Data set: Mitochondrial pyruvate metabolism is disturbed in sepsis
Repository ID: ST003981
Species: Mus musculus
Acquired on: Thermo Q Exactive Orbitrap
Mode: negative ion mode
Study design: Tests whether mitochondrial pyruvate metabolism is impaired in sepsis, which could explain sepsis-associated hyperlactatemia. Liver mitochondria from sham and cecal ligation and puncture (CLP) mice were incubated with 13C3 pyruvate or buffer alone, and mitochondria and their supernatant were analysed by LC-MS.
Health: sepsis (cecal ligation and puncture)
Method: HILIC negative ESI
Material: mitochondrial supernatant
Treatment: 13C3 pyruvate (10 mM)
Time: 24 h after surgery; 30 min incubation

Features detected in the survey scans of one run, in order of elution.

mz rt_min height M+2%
210.040 14.00 4.8e5 -
263.212 14.00 3.4e5 -
341.243 14.02 1.5e6 -
130.023 14.03 3.9e5 -
253.069 14.04 3.8e5 -
318.154 14.04 3.6e5 -
215.017 14.04 3.1e5 -
197.043 14.06 3.6e6 -
141.019 14.07 3.8e5 -
133.017 14.08 3.1e5 -
139.040 14.09 3.3e5 -
129.019 14.12 6.6e6 -
131.035 14.12 6.3e6 -
254.103 14.12 2.9e6 -
225.113 14.13 3.7e5 -
141.019 14.18 4.3e5 -
101.024 14.21 1.1e7 -
162.049 14.23 3.0e5 -
103.040 14.25 6.8e6 -
132.038 14.25 3.8e5 -
141.019 14.28 4.1e5 -
188.056 14.32 4.1e6 -
149.009 14.32 6.0e5 -
96.960 14.33 7.3e6 -
161.046 14.33 4.6e6 -
131.071 14.33 1.4e6 -
129.092 14.33 1.0e6 -
130.087 14.33 6.9e5 -
182.118 14.33 6.6e5 -
242.176 14.33 5.8e5 -
163.025 14.33 3.4e5 -
227.936 14.33 3.0e5 -
260.149 14.34 6.2e5 -
200.945 14.34 3.3e5 -
286.165 14.35 8.2e5 -
270.134 14.35 7.4e5 -
216.909 14.36 3.8e5 -
264.963 14.40 3.7e5 -
244.939 14.42 8.9e5 -
118.999 14.42 8.3e5 -
200.949 14.42 3.4e5 -
248.999 14.43 3.6e5 -
166.996 14.45 2.8e6 -
155.035 14.45 3.6e5 -
243.050 14.47 4.2e5 -
227.017 14.49 4.3e5 -
133.014 14.50 1.1e7 -
299.920 14.50 4.5e5 -
276.965 14.51 3.5e5 -
201.077 14.54 1.1e6 -
124.040 14.55 7.0e5 -
174.085 14.55 4.8e5 -
155.035 14.59 3.5e5 -
254.139 14.62 4.2e5 -
197.007 14.62 3.4e5 -
98.956 14.63 3.2e5 -
97.066 14.64 6.4e5 -
141.056 14.66 2.8e6 -
236.129 14.67 3.4e5 -
137.061 14.67 3.3e5 -
215.184 14.68 1.0e6 -
188.913 14.68 3.7e5 -
214.181 14.72 7.9e6 -
226.144 14.72 4.0e6 -
147.030 14.72 3.1e6 -
153.056 14.72 1.5e6 -
147.020 14.72 7.8e5 -
191.020 14.72 5.9e5 -
116.983 14.72 5.7e5 -
173.009 14.72 5.6e5 -
171.911 14.72 5.2e5 -
155.035 14.72 3.8e5 -
118.942 14.72 3.0e5 -
133.014 14.74 5.8e6 -
240.124 14.75 8.0e5 -
141.019 14.78 2.8e6 -
159.066 14.78 2.5e6 -
284.110 14.78 6.0e5 -
155.035 14.78 3.3e5 -
156.067 14.78 1.2e6 -
173.082 14.83 5.9e6 -
170.991 14.83 8.7e5 -
145.051 14.85 4.8e6 -
113.061 14.85 1.4e6 -
113.022 14.86 1.3e6 -
440.049 14.86 4.4e5 -
196.954 14.87 3.2e5 -
181.045 14.89 1.1e6 -
216.087 14.89 3.7e5 -
146.054 14.90 3.1e5 -
171.030 14.93 3.0e5 -
158.893 14.94 3.8e5 -
97.029 14.95 2.6e6 -
200.129 14.95 2.2e6 -
71.014 14.95 9.0e5 -
224.056 14.96 3.4e6 -
99.006 14.96 6.3e5 -
171.030 14.98 3.2e5 -
111.082 15.00 9.4e6 -
225.059 15.00 3.5e5 -
237.074 15.01 5.0e5 -
139.040 15.04 3.0e5 -
250.108 15.06 4.2e5 -
147.030 15.08 1.8e6 -
205.035 15.10 1.9e6 -
227.090 15.14 4.0e5 -
177.040 15.16 1.2e6 -
146.090 15.16 9.3e5 -
257.103 15.16 4.4e5 -
208.134 15.17 3.0e6 -
147.030 15.17 2.0e6 -
176.101 15.17 1.2e6 -
185.009 15.17 9.0e5 -
139.040 15.17 3.1e5 -
167.035 15.18 4.3e5 -
182.988 15.22 3.9e5 -
228.123 15.23 2.6e6 -
240.160 15.23 8.6e5 -
284.149 15.23 3.4e5 -
180.067 15.25 5.0e5 -
209.137 15.25 3.8e5 -
272.113 15.26 1.8e6 -
147.030 15.26 1.7e6 -
185.082 15.26 7.6e5 -
140.035 15.26 6.7e5 -
300.180 15.28 1.2e6 -
170.119 15.31 2.7e6 -
244.155 15.34 6.3e5 -
186.113 15.35 1.8e6 -
286.238 15.36 7.1e5 -
200.093 15.36 3.5e6 -
165.019 15.39 4.9e5 -
147.030 15.41 1.2e6 -
136.077 15.46 7.3e5 -
145.087 15.47 1.1e7 -
127.076 15.47 1.9e6 -
147.030 15.47 1.3e6 -
130.944 15.48 1.1e7 -
143.035 15.48 7.1e6 -
125.061 15.48 3.2e6 -
147.030 15.53 1.2e6 -
219.051 15.58 6.7e5 -
280.158 15.62 1.0e6 -
116.921 15.63 3.2e6 -
143.035 15.64 8.7e6 -
99.045 15.64 1.8e6 -
144.038 15.66 6.1e5 -
273.181 15.67 4.1e5 -
171.122 15.71 3.0e5 -
79.019 15.74 3.1e5 -
226.072 15.75 2.4e6 -
239.079 15.75 3.3e5 -
147.030 15.80 1.1e6 -
161.009 15.84 3.8e5 -
147.030 15.86 1.1e6 -
121.029 15.88 4.3e6 -
101.061 15.88 8.0e5 -
173.009 15.90 3.3e6 -
156.103 15.91 5.8e6 -
147.030 15.92 1.0e6 -
99.082 15.92 8.1e5 -
100.934 15.93 7.4e6 -
116.921 16.05 3.3e6 -
100.934 16.06 7.5e6 -
254.103 16.06 3.5e5 -
147.030 16.14 1.1e6 -
100.934 16.16 7.7e6 -
157.087 16.17 1.1e7 -
131.071 16.20 2.0e6 -
147.030 16.20 1.1e6 -
154.087 16.25 2.1e6 -
128.108 16.26 3.2e5 -
173.101 16.27 7.2e5 -
172.098 16.30 8.0e6 -
100.934 16.30 7.6e6 -
175.061 16.36 6.7e6 -
271.202 16.39 3.7e5 -
368.152 16.40 3.9e5 -
175.061 16.41 7.3e6 -
353.160 16.44 3.6e5 -
270.134 16.46 2.9e6 -
100.934 16.47 7.8e6 -
175.061 16.48 9.7e6 -
198.113 16.48 1.6e6 -
151.040 16.49 6.2e5 -
115.922 16.57 6.6e5 -
289.184 16.57 5.0e5 -
147.030 16.58 1.1e6 -
300.107 16.58 5.0e5 -
111.082 16.59 5.6e6 -
158.090 16.59 1.8e6 -
239.089 16.59 5.6e5 -
369.274 16.60 4.9e5 -
147.030 16.62 9.0e5 -
191.020 16.63 5.4e6 -
112.085 16.64 4.2e5 -
192.023 16.66 3.7e5 -
260.105 16.67 4.1e5 -
226.072 16.70 5.5e5 -
191.020 16.71 5.7e6 -
